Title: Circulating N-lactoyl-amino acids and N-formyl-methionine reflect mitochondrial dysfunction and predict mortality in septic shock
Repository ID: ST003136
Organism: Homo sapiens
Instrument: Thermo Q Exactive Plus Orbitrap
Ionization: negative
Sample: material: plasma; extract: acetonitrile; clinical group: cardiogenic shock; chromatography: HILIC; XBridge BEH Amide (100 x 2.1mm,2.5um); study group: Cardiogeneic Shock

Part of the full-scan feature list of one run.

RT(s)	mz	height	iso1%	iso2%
245	300.068	6.9e4	-	-
246	260.082	8.1e5	-	-
246	291.996	7.8e5	-	-
246	171.027	6.7e5	-	-
246	206.067	5.9e5	-	-
246	221.012	5.9e5	-	-
246	279.087	5.6e5	-	-
246	273.986	5.4e5	-	-
246	270.975	3.8e5	-	-
246	276.077	3.4e5	-	-
246	195.066	3.4e5	-	-
246	196.048	3.4e5	-	-
246	272.098	3.2e5	-	-
246	359.080	3.1e5	-	-
246	425.147	3.1e5	-	-
246	291.000	2.6e5	-	-
246	269.088	2.5e5	-	-
246	114.024	1.7e5	-	-
246	286.022	1.7e5	-	-
246	269.979	1.5e5	-	-
246	220.022	1.5e5	-	-
246	272.989	1.3e5	-	-
246	287.990	1.2e5	-	-
246	146.983	1.2e5	-	-
246	593.335	9.0e4	-	-
246	279.095	7.9e4	-	-
246	151.990	7.7e4	-	-
246	128.011	6.3e4	-	-
246	307.068	5.9e4	-	-
247	71.014	6.9e5	-	-
247	93.039	6.9e5	-	-
247	118.031	6.5e5	-	-
247	74.024	5.6e5	-	-
247	115.020	4.4e5	-	-
247	328.140	4.3e5	-	-
247	428.157	3.9e5	-	-
247	91.555	3.0e5	-	-
247	92.518	2.7e5	-	-
247	113.024	2.5e5	-	-
247	603.323	2.3e5	-	-
247	356.070	2.2e5	-	-
247	89.485	1.9e5	-	-
247	344.135	1.8e5	-	-
247	121.944	1.4e5	-	-
247	143.035	1.4e5	-	-
247	147.066	1.4e5	-	-
247	88.569	1.4e5	-	-
247	138.037	1.3e5	-	-
247	427.161	1.3e5	-	-
247	242.052	1.1e5	-	-
247	276.085	1.0e5	-	-
247	75.000	9.7e4	-	-
247	305.009	9.4e4	-	-
247	153.031	8.7e4	-	-
248	207.077	8.4e5	-	-
248	174.037	7.8e5	-	-
248	559.297	5.1e5	-	-
248	164.079	3.5e5	-	-
248	89.015	3.3e5	-	-
248	176.002	2.8e5	-	-
248	222.030	2.8e5	-	-
248	328.151	2.4e5	-	-
248	144.045	2.1e5	-	-
248	246.075	2.1e5	-	-
248	160.040	1.9e5	-	-
248	146.061	1.8e5	-	-
248	390.144	1.6e5	-	-
248	146.966	1.5e5	-	-
248	109.041	1.2e5	-	-
248	196.082	1.1e5	-	-
248	309.085	1.1e5	-	-
248	102.064	9.5e4	-	-
248	135.027	6.3e4	-	-
248	167.932	5.7e4	-	-
250	203.072	6.8e5	-	-
250	117.056	6.8e5	-	-
250	205.078	5.5e5	-	-
250	200.061	4.4e5	-	-
250	627.375	2.3e5	-	-
250	149.993	1.7e5	-	-
250	185.043	1.4e5	-	-
250	132.027	1.2e5	-	-
250	343.044	1.0e5	-	-
250	209.067	7.2e4	-	-
251	171.077	6.7e4	-	-
251	152.884	6.2e4	-	-
252	221.006	3.9e5	-	-
252	130.081	2.7e5	-	-
252	334.043	1.5e5	-	-
252	331.033	9.5e4	-	-
252	106.041	8.1e4	-	-
252	250.073	5.9e4	-	-
252	127.040	4.3e4	-	-
252	214.019	3.9e4	-	-
253	129.019	5.0e5	-	-
253	99.009	1.6e5	-	-
253	160.842	1.1e5	-	-
253	280.097	1.0e5	-	-
253	119.045	9.5e4	-	-
253	294.156	9.0e4	-	-
